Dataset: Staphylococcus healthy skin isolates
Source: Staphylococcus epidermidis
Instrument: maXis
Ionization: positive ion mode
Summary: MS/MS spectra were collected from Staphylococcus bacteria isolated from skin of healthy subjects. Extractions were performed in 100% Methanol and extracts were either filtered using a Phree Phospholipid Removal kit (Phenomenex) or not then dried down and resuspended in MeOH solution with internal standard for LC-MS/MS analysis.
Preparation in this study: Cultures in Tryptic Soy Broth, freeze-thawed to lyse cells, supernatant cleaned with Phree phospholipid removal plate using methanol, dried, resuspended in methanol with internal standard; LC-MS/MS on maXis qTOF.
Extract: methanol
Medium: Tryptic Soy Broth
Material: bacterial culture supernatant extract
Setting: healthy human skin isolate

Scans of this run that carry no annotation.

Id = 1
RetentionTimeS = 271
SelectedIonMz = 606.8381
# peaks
116.0460; 24
136.0746; 23
199.1124; 25
205.0936; 22
217.0965; 20
227.1022; 36
230.1101; 43
231.1454; 21
232.1184; 19
233.1301; 18
245.1098; 23
253.0958; 22
259.1804; 33
297.8541; 19
308.1427; 20
344.1804; 100
345.1902; 23
364.2211; 26
401.2477; 20
417.1624; 20
443.1706; 18
455.2529; 21
468.2525; 19
548.7664; 31
583.2722; 25
583.3074; 25
584.3407; 24
592.2925; 18

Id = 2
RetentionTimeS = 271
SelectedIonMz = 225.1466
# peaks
161.9942; 6
181.1360; 5
200.9811; 11
210.0986; 11
218.9909; 14
220.0091; 13
225.1498; 100

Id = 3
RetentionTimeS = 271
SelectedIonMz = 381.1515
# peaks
105.0329; 18
106.0345; 3
115.0839; 4
118.0854; 7
138.0512; 6
171.1093; 3
174.0827; 4
180.0896; 4
185.0760; 5
190.0882; 4
225.1524; 4
227.0732; 4
231.1001; 3
231.1263; 3
233.1838; 5
251.1450; 3
259.1111; 4
262.2172; 3
266.1353; 4
267.7245; 4
268.0746; 4
273.1385; 4
281.1357; 4
294.2155; 3
337.1747; 4
379.1213; 3
379.2398; 5
381.1548; 100

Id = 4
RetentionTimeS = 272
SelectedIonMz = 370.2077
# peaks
86.0954; 10
127.0162; 4
132.0959; 7
160.0407; 5
178.0587; 10
188.0441; 11
189.0455; 5
206.0545; 25
211.1361; 6
229.1525; 100
230.1573; 18
273.1364; 98
274.1361; 18
301.0657; 7
301.1282; 49
302.1295; 10

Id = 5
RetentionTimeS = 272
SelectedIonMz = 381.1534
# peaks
105.0378; 18
106.0386; 25
116.0513; 22
143.1064; 17
163.0591; 23
165.0557; 11
178.0555; 16
178.0718; 12
188.0476; 15
195.0470; 15
199.1024; 19
206.0400; 19
206.0600; 14
217.1394; 13
227.1259; 11
229.1501; 18
231.1206; 19
239.1572; 16
264.2370; 17
273.0494; 13
273.1223; 14
280.1346; 14
282.1648; 14
324.1558; 11
334.2577; 11
356.0540; 12
365.2514; 20
381.1575; 100

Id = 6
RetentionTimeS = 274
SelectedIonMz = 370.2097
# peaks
83.9772; 11
130.0810; 11
136.0782; 12
148.0687; 15
160.0398; 24
177.1295; 20
178.0564; 14
206.0581; 38
215.1410; 12
229.0603; 19
229.1607; 54
231.1642; 10
266.0530; 6
272.9403; 14
273.1289; 96
274.1476; 38
281.1246; 12
287.0931; 12
295.0582; 8
301.1280; 100
302.1237; 19
305.0412; 9
308.2054; 9
327.0006; 10
346.9501; 9
348.0326; 9
363.1267; 9

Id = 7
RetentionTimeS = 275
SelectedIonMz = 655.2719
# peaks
195.1151; 3
201.1260; 3
209.1251; 3
211.1428; 6
244.1296; 13
245.1221; 6
249.1036; 3
251.1080; 2
266.1277; 3
288.0612; 2
328.1962; 3
344.1931; 2
363.2250; 2
398.1697; 3
409.2896; 2
450.2175; 2
464.1967; 4
466.2118; 2
478.2398; 6
493.2411; 3
523.2311; 10
537.2040; 2
537.2483; 7
582.2407; 3
596.2645; 12
597.2706; 4
652.3964; 3
655.2739; 100

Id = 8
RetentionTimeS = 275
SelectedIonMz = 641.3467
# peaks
120.0833; 15
199.1100; 18
227.0983; 50
229.1214; 11
229.1506; 16
230.1067; 15
230.1507; 12
233.0723; 13
245.1188; 21
281.1520; 12
285.1137; 13
287.0561; 16
300.2050; 12
326.1513; 11
342.1799; 16
344.1246; 17
344.1796; 100
345.1745; 30
358.2090; 14
360.1949; 12
375.1782; 11
455.2182; 13
455.2595; 15
456.2679; 14
487.2557; 12
531.2736; 15
621.3876; 19
639.3510; 14

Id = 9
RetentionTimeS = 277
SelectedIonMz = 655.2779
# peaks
186.1101; 31
213.1576; 27
227.0995; 18
244.1293; 100
245.0843; 18
263.1354; 30
299.1659; 20
336.2282; 23
354.2495; 20
409.2331; 22
409.2732; 18
430.1935; 18
508.1913; 24
523.2441; 26
536.2343; 37
537.2243; 18
538.2443; 41
539.2280; 19
539.2778; 20
562.2021; 30
578.3044; 21
595.2593; 18
596.2781; 23
597.2593; 27
598.3328; 21
615.9000; 18
651.6184; 22
653.3630; 23

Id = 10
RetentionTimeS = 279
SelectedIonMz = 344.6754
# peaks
116.0419; 16
116.0713; 100
117.0741; 15
132.0916; 12
160.0706; 13
183.1512; 26
184.1559; 13
198.1458; 14
211.1372; 14
213.1041; 14
222.0624; 40
229.1470; 13
230.1162; 9
240.0746; 70
249.0110; 13
250.0392; 11
260.2343; 12
267.0437; 10
268.0450; 10
268.0770; 16
300.1071; 11
303.1329; 13
304.1077; 13
309.2153; 12
335.1501; 70
336.0609; 12
336.1436; 24
341.0236; 15

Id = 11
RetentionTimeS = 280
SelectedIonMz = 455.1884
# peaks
90.0550; 23
116.0780; 25
120.0660; 19
148.0618; 19
163.0669; 13
167.0602; 47
168.0613; 17
192.0676; 27
213.0662; 28
227.0923; 13
229.1581; 13
233.1236; 18
241.0339; 15
245.0815; 13
245.2195; 21
254.8463; 13
263.1266; 20
271.0950; 15
279.1391; 17
280.1389; 100
281.1392; 23
308.1416; 97
309.1488; 16
324.1715; 15
332.1259; 14
342.1885; 20
453.2422; 13
455.1912; 86

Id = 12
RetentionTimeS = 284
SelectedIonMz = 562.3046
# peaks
117.0910; 21
118.0848; 50
148.0458; 23
176.1126; 30
180.0855; 21
199.1058; 37
217.1298; 26
218.0947; 19
227.1081; 38
245.1321; 27
246.1264; 39
247.1257; 21
295.1566; 28
295.1826; 21
296.1656; 20
301.1217; 20
312.1961; 65
342.1544; 25
344.1836; 100
345.2023; 23
358.2068; 29
359.1964; 23
392.2161; 21
418.0251; 25
428.2343; 23
472.2380; 24
539.3082; 20
550.2849; 20

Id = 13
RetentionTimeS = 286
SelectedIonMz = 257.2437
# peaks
193.0307; 30
197.1271; 80
205.1559; 100
211.1610; 46
240.1383; 60
252.8976; 79

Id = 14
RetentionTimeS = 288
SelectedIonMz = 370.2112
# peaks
150.1019; 4
183.1485; 9
203.0638; 5
206.0473; 8
211.0915; 4
211.1456; 6
229.1538; 100
230.1597; 6
231.1231; 12
251.2148; 7
273.1298; 32
274.1280; 7
275.1573; 5
277.1159; 4
301.1249; 27
302.1463; 5
335.1325; 4

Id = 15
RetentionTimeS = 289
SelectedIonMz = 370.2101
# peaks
132.1017; 9
152.1116; 6
166.1242; 5
188.0459; 8
205.0734; 7
206.0511; 5
211.1453; 13
212.1439; 6
229.1547; 100
230.1563; 11
236.0800; 5
272.1839; 4
273.1317; 23
274.1417; 8
301.1263; 36
355.2530; 5

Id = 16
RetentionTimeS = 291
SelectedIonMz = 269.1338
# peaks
124.0872; 13
150.1237; 11
223.1187; 11
251.1405; 11
269.1349; 100

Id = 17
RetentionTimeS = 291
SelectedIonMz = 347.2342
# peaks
120.0821; 26
139.0389; 15
154.1555; 4
182.0343; 19
188.1440; 13
200.1265; 26
200.1633; 100
200.2138; 6
201.1672; 20
229.1364; 12
230.1183; 14
236.1364; 13
324.2325; 18
327.9019; 10
347.2315; 25

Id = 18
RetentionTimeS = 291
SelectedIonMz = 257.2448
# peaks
197.1282; 15
199.1320; 15
200.1700; 17
237.2255; 22
241.1347; 18
257.2429; 100

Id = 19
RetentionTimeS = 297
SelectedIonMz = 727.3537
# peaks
134.0568; 21
183.1530; 60
184.1550; 29
211.1483; 44
219.0994; 14
229.1485; 13
244.1295; 14
261.0825; 34
262.0783; 26
282.1532; 14
289.0820; 15
307.0892; 33
326.2062; 100
327.1787; 13
327.2135; 28
342.1832; 17
374.1568; 66
402.1537; 42
406.1563; 14
484.9249; 13
499.2128; 17
508.2953; 21
514.2881; 15
567.1174; 15
612.2729; 36
613.2932; 20
711.3729; 14
727.3483; 22

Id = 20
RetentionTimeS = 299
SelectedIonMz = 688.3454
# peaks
130.0440; 21
183.1485; 53
211.1357; 17
229.1565; 19
250.0629; 37
268.0646; 26
269.0735; 40
276.0970; 21
281.0737; 18
309.1479; 21
326.2037; 100
327.2089; 22
335.1439; 84
337.1452; 22
340.1490; 23
363.1139; 24
363.1527; 43
405.2202; 18
414.2419; 17
429.0217; 22
440.2455; 19
460.1908; 18
555.3043; 17
573.2325; 38
573.2724; 43
574.2896; 49
685.4064; 19
688.3445; 50

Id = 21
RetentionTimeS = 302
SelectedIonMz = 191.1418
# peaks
107.0498; 20
108.0504; 9
135.0793; 39
149.0990; 31
191.1455; 100

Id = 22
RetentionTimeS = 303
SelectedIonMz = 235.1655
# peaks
147.1187; 56
173.0995; 100
178.0794; 89
182.2145; 70
184.0514; 54
193.1187; 75
193.9585; 76

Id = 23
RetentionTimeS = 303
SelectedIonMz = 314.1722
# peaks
120.9620; 100
123.1148; 98
145.1056; 83
157.1201; 94
200.1247; 56
248.1109; 78
257.1315; 59
267.0347; 22
278.2124; 52
279.2300; 85
281.1828; 91
281.2154; 93
292.9263; 80
296.1569; 72
296.2566; 59
297.2553; 68

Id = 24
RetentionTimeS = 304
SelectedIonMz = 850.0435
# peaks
155.0000; 7
187.0719; 7
229.1402; 6
245.9360; 15
263.8954; 7
266.0002; 7
277.1410; 9
299.9362; 6
319.9342; 12
331.1637; 9
383.0523; 7
385.2273; 8
391.9244; 12
416.1885; 6
432.9167; 7
451.2427; 7
451.9599; 7
473.3249; 9
504.2886; 10
564.9830; 9
592.3287; 10
593.9664; 8
675.9922; 14
676.8956; 9
807.9036; 12
808.0189; 100
808.9956; 26
850.0433; 27

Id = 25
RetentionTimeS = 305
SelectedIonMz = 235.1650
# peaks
129.1310; 18
195.0370; 7
235.1657; 100

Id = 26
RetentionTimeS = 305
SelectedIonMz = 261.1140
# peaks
157.0908; 15
201.0505; 12
219.1083; 25
227.1945; 6
233.8116; 3
261.1140; 100

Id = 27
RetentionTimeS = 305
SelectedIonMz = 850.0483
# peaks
127.0811; 9
211.1422; 12
223.0996; 7
227.9274; 11
228.8557; 9
236.9611; 9
245.9465; 10
247.9489; 7
258.9595; 9
296.2153; 7
299.9300; 10
314.8499; 10
335.2291; 8
341.9442; 8
371.1383; 17
457.0626; 8
474.1394; 8
523.9641; 8
544.0090; 8
600.9904; 6
658.8499; 8
672.2874; 8
675.9927; 15
735.4658; 6
808.0037; 100
809.0050; 19
809.1147; 6
850.0524; 38

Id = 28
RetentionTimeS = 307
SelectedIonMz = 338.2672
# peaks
195.0989; 51
233.1221; 74
245.1320; 21
291.2215; 43
298.1567; 66
315.0633; 65
336.2238; 100
336.2660; 56

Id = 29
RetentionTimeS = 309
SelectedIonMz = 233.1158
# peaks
85.0690; 94
211.1417; 100
215.1085; 83
222.1472; 85
223.0172; 87

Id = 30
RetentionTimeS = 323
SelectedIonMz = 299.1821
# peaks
109.1008; 85
199.0754; 89
205.1893; 100
239.2317; 68
240.0910; 20
254.0486; 86
258.2547; 50
268.2444; 47
272.7752; 17
273.2794; 33
275.2271; 62
281.0866; 39
294.9428; 77
297.1895; 71

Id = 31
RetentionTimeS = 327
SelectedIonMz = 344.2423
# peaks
97.0991; 15
102.0458; 14
102.0564; 12
130.0528; 48
147.0817; 11
148.0606; 100
149.0640; 24
179.1739; 18
213.0820; 8
241.2420; 8
280.8654; 15
307.0966; 9
315.0620; 6
318.9868; 9
326.2439; 21
326.9930; 10
334.1893; 10
340.1896; 19
341.9616; 7
344.2375; 64

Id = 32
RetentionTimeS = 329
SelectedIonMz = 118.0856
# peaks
118.0513; 12
118.0686; 54
118.0859; 100
118.1941; 5

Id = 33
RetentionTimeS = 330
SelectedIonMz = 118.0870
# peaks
118.0692; 14
118.0870; 100

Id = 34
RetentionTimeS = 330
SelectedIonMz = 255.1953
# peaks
83.0746; 6
95.0745; 7
111.1121; 8
228.0989; 12
232.0502; 10
233.0769; 13
236.1438; 10
237.2199; 7
247.1237; 12
255.1933; 100

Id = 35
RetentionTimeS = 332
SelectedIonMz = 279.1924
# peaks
97.0625; 14
107.0652; 32
133.0632; 95
147.0724; 18
149.0240; 100
179.1430; 59
182.0784; 23
190.9800; 39
196.9876; 35
209.1153; 47
215.0994; 40
217.0975; 54
219.1134; 41
221.0456; 50
229.1200; 19
233.1252; 59
251.0916; 46
253.0332; 35

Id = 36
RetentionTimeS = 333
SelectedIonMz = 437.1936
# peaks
201.1090; 10
221.1311; 13
223.8782; 16
263.0439; 19
317.1362; 18
375.1436; 24
381.0519; 18
402.0905; 24
405.3252; 21
412.1387; 8
435.3601; 23
437.1991; 100

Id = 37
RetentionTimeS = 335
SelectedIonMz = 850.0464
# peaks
165.0578; 7
178.0863; 9
230.1533; 7
235.9775; 9
244.7853; 7
246.9250; 9
262.9122; 8
319.9398; 7
340.6823; 11
341.9297; 10
364.7605; 11
367.9661; 6
380.1756; 9
416.9244; 8
431.9566; 11
452.9272; 8
481.9550; 12
491.9742; 7
563.9702; 14
629.0516; 10
675.9727; 9
677.3253; 7
696.1093; 7
696.8752; 7
792.0050; 7
807.8607; 15
807.9933; 100
809.0015; 15

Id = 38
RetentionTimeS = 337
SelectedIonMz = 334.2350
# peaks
155.1444; 78
197.1284; 95
201.1230; 64
240.2346; 60
263.1653; 100
274.1582; 57
281.2434; 84
332.3084; 41

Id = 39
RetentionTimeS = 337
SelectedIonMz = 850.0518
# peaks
164.9285; 11
175.9859; 14
176.9978; 9
237.9518; 10
276.0916; 10
305.1440; 9
315.1841; 10
319.9374; 11
337.9316; 9
348.9816; 10
359.9464; 9
432.0831; 11
465.2330; 9
469.0000; 11
473.2525; 9
515.2435; 14
541.9496; 12
639.2171; 17
675.6753; 12
675.9859; 19
784.8719; 10
802.8672; 9
808.0126; 100
808.6371; 12
809.0091; 50
812.2155; 11
828.4043; 9
850.0486; 43

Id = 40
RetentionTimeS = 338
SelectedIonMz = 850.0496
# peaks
206.9675; 20
227.9265; 13
236.9563; 15
240.0842; 24
241.0933; 13
245.9208; 21
246.9237; 17
259.9812; 15
318.8476; 14
319.0471; 17
320.8984; 14
389.9603; 13
390.9613; 13
420.1992; 13
431.9479; 20
452.9242; 17
563.9617; 20
583.8793; 15
583.9700; 14
675.9417; 26
676.9946; 23
678.9388; 13
695.9312; 17
765.9354; 14
807.8488; 23
807.9095; 22
807.9914; 100
809.0038; 27

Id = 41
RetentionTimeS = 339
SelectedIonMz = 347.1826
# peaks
220.1056; 38
239.1790; 100
271.1858; 76
302.2026; 98

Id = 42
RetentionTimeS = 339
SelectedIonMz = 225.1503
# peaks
99.0803; 87
189.1674; 58
200.9572; 84
209.1161; 84
209.1625; 100

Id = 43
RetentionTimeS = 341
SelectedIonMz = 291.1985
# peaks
101.0608; 10
109.0984; 13
157.0988; 11
159.0785; 9
159.0966; 11
159.1143; 9
162.1032; 9
203.1067; 8
206.1317; 9
231.1762; 15
233.1239; 11
233.1522; 37
234.1592; 9
244.1329; 7
249.1850; 100
250.2095; 4
251.1793; 9

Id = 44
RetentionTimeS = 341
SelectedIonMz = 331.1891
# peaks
151.0872; 12
171.1051; 10
228.9709; 7
250.8976; 6
267.2383; 9
273.1541; 12
273.1761; 15
273.9528; 9
291.0289; 8
293.1936; 11
325.0157; 11
329.1464; 4
329.2291; 12
331.1906; 100

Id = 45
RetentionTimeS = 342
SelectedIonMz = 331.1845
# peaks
99.9846; 11
154.0464; 7
185.1579; 12
203.1049; 6
212.9451; 6
219.1354; 10
240.0430; 2
268.2458; 8
276.1382; 6
276.1598; 7
294.2440; 7
329.1643; 5
329.2034; 8
331.1822; 100

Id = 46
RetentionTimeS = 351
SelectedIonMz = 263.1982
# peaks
262.1013; 9
263.1992; 100

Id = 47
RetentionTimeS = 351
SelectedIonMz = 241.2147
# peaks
79.0566; 22
111.0491; 28
113.0944; 28
163.0755; 21
173.1303; 21
197.1460; 15
205.1559; 21
241.2119; 100

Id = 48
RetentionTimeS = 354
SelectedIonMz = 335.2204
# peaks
164.1190; 25
176.9185; 17
188.0105; 21
242.1406; 25
317.1990; 22
317.2648; 22
331.2236; 16
333.1990; 20
333.2963; 13
335.2211; 100

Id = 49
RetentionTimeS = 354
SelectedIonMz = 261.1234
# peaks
136.0746; 32
219.1072; 100

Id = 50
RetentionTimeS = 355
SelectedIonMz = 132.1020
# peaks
86.0962; 45
103.7719; 33
132.1037; 100

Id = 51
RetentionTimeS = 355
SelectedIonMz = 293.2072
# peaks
168.8685; 7
185.1840; 9
197.1285; 7
198.0407; 3
199.0143; 9
200.9153; 6
244.1101; 6
249.0621; 6
257.1790; 7
293.2066; 100
